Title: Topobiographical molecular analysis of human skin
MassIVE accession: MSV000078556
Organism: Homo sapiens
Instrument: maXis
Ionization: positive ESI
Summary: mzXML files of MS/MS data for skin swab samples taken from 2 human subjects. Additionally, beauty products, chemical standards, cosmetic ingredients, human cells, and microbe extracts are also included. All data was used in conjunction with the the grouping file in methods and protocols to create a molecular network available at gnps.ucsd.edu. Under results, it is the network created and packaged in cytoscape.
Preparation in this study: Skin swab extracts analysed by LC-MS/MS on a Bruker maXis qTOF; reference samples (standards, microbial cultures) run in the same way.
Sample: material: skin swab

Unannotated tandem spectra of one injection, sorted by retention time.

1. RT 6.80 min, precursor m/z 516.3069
strong (>30%): 105.0337 177.0905
medium (5-30%): 99.1252 155.0945 166.1273 175.0838 178.0938 195.1190 200.1334 205.1403 233.1169 255.2314 265.1759 279.2075 285.2030 295.7177 321.1761 322.1696 338.1057 358.1479 377.1994 379.2031 395.1230 406.2469 415.2601 417.2343 492.7854 503.3107

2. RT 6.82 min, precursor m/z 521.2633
strong (>30%): 177.1144 255.2328 281.2444 321.1753 322.1775
medium (5-30%): 105.0673 114.9754 133.0861 145.0680 146.0198 147.0477 157.0818 177.0917 189.0955 233.1199 253.2229 294.7098 321.0228 323.1560 355.2862 366.6985 463.1169 465.2675 490.8143 497.8058 498.4823 519.3379 519.6876

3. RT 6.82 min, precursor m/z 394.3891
strong (>30%): 195.1230 377.3254
medium (5-30%): 107.0721 133.0864 151.0949 177.1157 178.1118 194.9190 196.1223 197.1266 219.0757 220.0067 233.0804 305.1882 329.3266 367.7082 369.2043 375.3069 378.3321 379.3467
weak (<5%): 142.1629 183.2083 271.2735 315.2890 335.3144 337.1045 359.2587

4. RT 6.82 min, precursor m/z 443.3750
strong (>30%): 105.0286 135.0819 177.1022 199.1276 233.0713 235.1553 237.9626 298.3013 327.1795 353.2130 361.1757 376.9659 388.0994 400.1145 406.1546 423.3553 424.6654 441.3218

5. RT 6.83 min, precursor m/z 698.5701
strong (>30%): 177.1109 190.1187 221.1393 267.2262 381.1002 685.5106
medium (5-30%): 133.0838 141.1642 210.1171 234.1380 273.1803 291.1977 295.1742 295.2679 304.9243 305.1917 311.1534 349.1850 364.0305 390.0761 390.2214 397.2436 493.5536 503.3105 590.4141 592.9824 683.8936 695.4595

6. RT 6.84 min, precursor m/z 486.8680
strong (>30%): 133.0811 178.1064 195.0438 209.1637 223.1527 251.1671 255.2334 297.0490 431.3083 434.2368 444.0959 463.9686 467.3896 475.8300 478.8141 479.3103 483.7694 484.3462 484.8590
medium (5-30%): 190.1241 243.1496 256.2470 274.1768 284.1796 291.1585 476.3244 478.3100 480.3163

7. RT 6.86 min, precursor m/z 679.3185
strong (>30%): 337.1054 365.1358
medium (5-30%): 102.0684 177.1122 190.1241 199.1256 281.2470 282.1988 291.2151 332.0164 338.1056 366.1407 367.1336
weak (<5%): 102.0846 117.0882 123.9602 146.0870 163.0763 199.0967 221.1376 307.8441 339.1063 339.2104 370.7109 396.2380 439.2481 450.7826 677.4784

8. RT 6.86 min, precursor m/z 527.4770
strong (>30%): 327.2029 509.4043 510.4045
medium (5-30%): 113.1322 117.0943 133.0841 163.0280 163.9738 177.1096 205.1430 221.1388 228.8138 233.0682 235.9700 239.1477 267.1808 283.1769 293.2914 298.7546 315.2876 328.2030 329.2110 337.1263 365.1313 403.3423 471.0147 481.2799 525.8245

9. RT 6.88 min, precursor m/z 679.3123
strong (>30%): 337.1058 365.1343
medium (5-30%): 117.0927 166.0888 199.1192 232.1266 281.2454 338.1084 366.1381 367.1452 602.3395 677.4734
weak (<5%): 146.0967 155.0970 168.1065 177.1155 221.1405 222.1264 231.1266 251.8263 287.1875 309.1993 323.8434 350.1852 538.3687 559.7809 582.3446 675.9176

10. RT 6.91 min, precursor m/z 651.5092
strong (>30%): 337.1040
medium (5-30%): 281.2477 338.1081 339.1091
weak (<5%): 95.0853 102.0686 117.0915 133.0864 146.1063 177.1095 191.1125 200.1222 211.1556 219.2071 221.1377 224.1682 272.1592 289.2365 327.6581 335.1819 344.2314 365.1514 386.0106 410.8888 437.0259 460.1139 500.5087 513.7397

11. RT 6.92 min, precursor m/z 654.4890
strong (>30%): 337.1044 338.1067
medium (5-30%): 133.0848 173.1510 175.1320 177.1155 208.1672 291.2155 309.1819 337.7036 339.1113 365.1319 366.1404 404.9174 517.0304 651.4506 652.4486
weak (<5%): 113.1344 186.1209 277.1050 281.2499 316.6949 332.2051 337.1721 350.9670 382.7633 390.2215 417.4968

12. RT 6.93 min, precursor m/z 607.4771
strong (>30%): 133.0858 281.2498 282.2517 365.1372 598.9080
medium (5-30%): 102.0626 123.1161 144.0754 149.1309 168.1116 175.1269 190.1160 219.2130 237.0587 237.2218 250.8208 267.0565 283.2153 293.1989 298.1812 337.0937 361.9244 366.1373 369.1330 415.2573 472.2803 599.8997 601.8707
